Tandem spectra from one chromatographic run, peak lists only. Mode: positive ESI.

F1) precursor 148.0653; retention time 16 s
m/e | rel_int
---: | ---:
70.033 | 3
84.050 | 100
84.087 | 55
85.034 | 4
85.053 | 4
87.052 | 4
88.044 | 3
102.060 | 5
130.056 | 4
146.123 | 4

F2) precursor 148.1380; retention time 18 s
m/e | rel_int
---: | ---:
68.989 | 8
82.020 | 10
84.050 | 71
84.087 | 100
85.090 | 10
86.998 | 23
96.993 | 8
100.030 | 9
105.009 | 20
110.015 | 8
123.017 | 9
128.023 | 17
146.036 | 11
148.138 | 65

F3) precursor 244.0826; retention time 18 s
m/e | rel_int
---: | ---:
126.977 | 24
144.988 | 28
154.972 | 18
162.999 | 100
163.999 | 26
164.997 | 36
172.983 | 24
190.993 | 79
191.994 | 24
192.991 | 28
200.978 | 27
218.987 | 79
219.990 | 21
220.986 | 39

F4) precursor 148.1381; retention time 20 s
m/e | rel_int
---: | ---:
68.989 | 16
82.020 | 14
84.050 | 64
84.087 | 100
85.035 | 8
85.091 | 7
86.999 | 61
96.993 | 12
100.030 | 8
105.008 | 52
118.040 | 7
123.019 | 18
128.024 | 22
148.138 | 39

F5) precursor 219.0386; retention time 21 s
m/e | rel_int
---: | ---:
84.966 | 21
101.014 | 65
113.013 | 15
119.024 | 82
120.025 | 14
129.008 | 98
131.023 | 33
137.034 | 23
143.024 | 27
147.019 | 100
149.016 | 18
149.033 | 13
161.035 | 34
162.998 | 34

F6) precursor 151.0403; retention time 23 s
m/e | rel_int
---: | ---:
68.989 | 35
82.021 | 19
86.999 | 90
87.999 | 13
88.996 | 10
96.994 | 28
100.031 | 20
105.009 | 100
106.009 | 9
110.014 | 28
118.040 | 13
123.019 | 36
128.025 | 54
146.034 | 17

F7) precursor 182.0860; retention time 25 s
m/e | rel_int
---: | ---:
91.060 | 100
95.055 | 48
105.050 | 16
107.055 | 21
113.014 | 8
118.071 | 10
119.054 | 72
123.049 | 51
131.024 | 13
136.081 | 74
147.048 | 9
149.034 | 8
156.981 | 8
163.995 | 6

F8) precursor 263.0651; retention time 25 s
m/e | rel_int
---: | ---:
98.981 | 53
101.014 | 33
119.024 | 48
131.026 | 39
145.040 | 46
147.018 | 54
155.024 | 64
161.034 | 32
162.998 | 67
172.982 | 40
173.035 | 45
190.993 | 100
218.987 | 94
229.045 | 47

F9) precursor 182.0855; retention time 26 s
m/e | rel_int
---: | ---:
91.060 | 100
95.055 | 41
105.050 | 9
107.055 | 19
113.014 | 7
118.070 | 6
119.054 | 64
123.049 | 44
131.024 | 11
136.080 | 59
137.084 | 6
147.049 | 8
149.033 | 6
174.989 | 7

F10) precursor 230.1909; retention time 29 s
m/e | rel_int
---: | ---:
84.087 | 8
86.998 | 5
98.981 | 5
100.082 | 100
114.097 | 15
116.073 | 6
122.067 | 5
131.026 | 10
142.039 | 5
160.044 | 7
187.012 | 7
194.954 | 5
205.019 | 6
230.192 | 14

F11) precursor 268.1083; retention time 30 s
m/e | rel_int
---: | ---:
84.088 | 5
110.077 | 10
119.042 | 6
122.074 | 5
136.067 | 100
137.055 | 8
137.113 | 25
152.062 | 16
162.061 | 6
219.990 | 8
220.986 | 5
221.169 | 26
222.175 | 5
266.190 | 7

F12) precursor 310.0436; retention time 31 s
m/e | rel_int
---: | ---:
84.087 | 10
98.981 | 15
136.078 | 14
138.059 | 15
162.059 | 19
184.048 | 10
199.998 | 8
201.985 | 15
219.996 | 93
222.028 | 9
238.007 | 100
238.061 | 12
239.007 | 15
256.016 | 59

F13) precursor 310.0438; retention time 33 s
m/e | rel_int
---: | ---:
84.087 | 9
98.981 | 9
136.067 | 10
138.059 | 10
150.063 | 9
162.058 | 11
201.985 | 20
204.041 | 11
209.052 | 9
210.065 | 8
219.996 | 65
238.005 | 100
254.050 | 10
256.015 | 42

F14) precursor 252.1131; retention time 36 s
m/e | rel_int
---: | ---:
84.088 | 4
119.042 | 5
136.067 | 100
137.050 | 13
148.067 | 10
149.076 | 7
150.062 | 6
162.060 | 14
162.082 | 8
188.043 | 6
193.067 | 4
219.028 | 5
219.999 | 4
234.953 | 6

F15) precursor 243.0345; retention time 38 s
m/e | rel_int
---: | ---:
134.065 | 56
144.054 | 10
148.043 | 10
150.060 | 27
151.061 | 18
162.059 | 100
163.063 | 10
172.011 | 13
188.038 | 12
190.019 | 11
208.034 | 31
218.017 | 14
226.042 | 16
236.036 | 10

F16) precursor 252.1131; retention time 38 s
m/e | rel_int
---: | ---:
84.087 | 6
119.041 | 6
136.067 | 100
137.050 | 12
144.049 | 6
148.069 | 4
150.061 | 8
161.077 | 7
162.059 | 9
162.084 | 5
163.055 | 6
232.084 | 8
234.954 | 11
238.004 | 6

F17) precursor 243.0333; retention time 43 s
m/e | rel_int
---: | ---:
116.055 | 8
134.065 | 22
144.050 | 6
150.061 | 10
151.063 | 7
162.060 | 100
163.063 | 15
178.051 | 7
190.022 | 14
208.034 | 17
218.017 | 9
226.041 | 13
236.029 | 12
238.007 | 6

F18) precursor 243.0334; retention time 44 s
m/e | rel_int
---: | ---:
116.054 | 9
134.065 | 29
144.051 | 10
150.060 | 10
151.063 | 13
162.060 | 100
163.063 | 9
172.012 | 14
190.022 | 14
208.033 | 23
218.018 | 9
226.043 | 16
236.026 | 12
238.007 | 9

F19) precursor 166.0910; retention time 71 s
m/e | rel_int
---: | ---:
84.966 | 70
93.076 | 6
95.054 | 6
102.976 | 12
103.060 | 59
105.048 | 7
107.054 | 6
116.056 | 7
117.061 | 16
120.086 | 100
128.053 | 12
133.984 | 10
142.988 | 12
145.057 | 6

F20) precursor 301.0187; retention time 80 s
m/e | rel_int
---: | ---:
107.065 | 14
108.073 | 19
146.015 | 8
185.086 | 27
186.095 | 100
187.098 | 7
204.037 | 12
212.924 | 13
221.064 | 62
222.066 | 9
223.059 | 22
230.936 | 10
248.944 | 14
266.957 | 11

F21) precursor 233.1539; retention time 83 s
m/e | rel_int
---: | ---:
84.965 | 25
174.990 | 34
176.942 | 29
198.933 | 52
203.945 | 17
216.945 | 100
221.061 | 30

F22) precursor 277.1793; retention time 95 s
m/e | rel_int
---: | ---:
91.061 | 6
100.081 | 14
118.091 | 14
136.081 | 15
152.956 | 5
169.939 | 5
198.934 | 19
213.925 | 5
216.945 | 17
218.946 | 5
234.955 | 100
235.955 | 9
236.956 | 6
252.968 | 23

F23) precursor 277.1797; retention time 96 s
m/e | rel_int
---: | ---:
100.080 | 14
116.076 | 3
118.092 | 14
136.081 | 11
198.934 | 13
203.941 | 4
213.928 | 5
216.947 | 18
234.955 | 100
235.955 | 13
236.958 | 8
248.947 | 3
252.966 | 20
253.961 | 4

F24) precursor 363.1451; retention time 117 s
m/e | rel_int
---: | ---:
86.042 | 12
150.060 | 7
167.113 | 8
231.081 | 5
260.107 | 38
278.115 | 34
279.122 | 7
292.909 | 8
304.097 | 100
305.100 | 22
319.199 | 5
330.383 | 6
337.216 | 6
338.907 | 8

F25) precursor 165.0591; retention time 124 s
m/e | rel_int
---: | ---:
84.966 | 100
91.061 | 5
102.976 | 13
124.981 | 6
133.984 | 21
142.989 | 15

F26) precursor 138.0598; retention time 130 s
m/e | rel_int
---: | ---:
78.041 | 39
79.048 | 22
80.055 | 8
96.051 | 26
106.032 | 5
108.050 | 13
109.058 | 4
111.037 | 6
124.044 | 6
134.948 | 4
138.060 | 100

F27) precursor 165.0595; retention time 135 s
m/e | rel_int
---: | ---:
84.966 | 100
102.976 | 17
115.975 | 6
120.084 | 6
133.983 | 5
142.990 | 18
148.044 | 8
154.963 | 5

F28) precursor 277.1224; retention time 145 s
m/e | rel_int
---: | ---:
84.966 | 7
107.055 | 6
144.086 | 11
146.066 | 7
156.086 | 5
168.088 | 9
186.094 | 9
198.936 | 16
216.947 | 20
234.956 | 100
235.957 | 9
236.955 | 8
245.041 | 5
252.965 | 19

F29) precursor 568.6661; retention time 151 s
m/e | rel_int
---: | ---:
85.032 | 14
129.059 | 12
138.059 | 100
139.065 | 11
168.071 | 10
237.034 | 9
261.035 | 14
333.055 | 15
351.059 | 8
435.087 | 14
453.097 | 17
507.098 | 14
525.119 | 11
549.118 | 9

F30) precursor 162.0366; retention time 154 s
m/e | rel_int
---: | ---:
89.045 | 35
90.049 | 6
105.074 | 7
107.056 | 8
116.056 | 100
117.059 | 11
119.022 | 7
133.056 | 9
134.064 | 34
143.042 | 8
144.049 | 61
146.067 | 8

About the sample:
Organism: Mus musculus
Mass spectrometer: impact
Health: Chagas disease (infected)
Infection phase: post
Material: feces
Method: LC-MS C18 positive ESI, maXis Impact
Time: day 24 post-infection
Latitude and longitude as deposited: 32.84 N, 117.26 W
Extract: 50% methanol
Treatment: Trypanosoma cruzi infection (CL+Luc)
MassIVE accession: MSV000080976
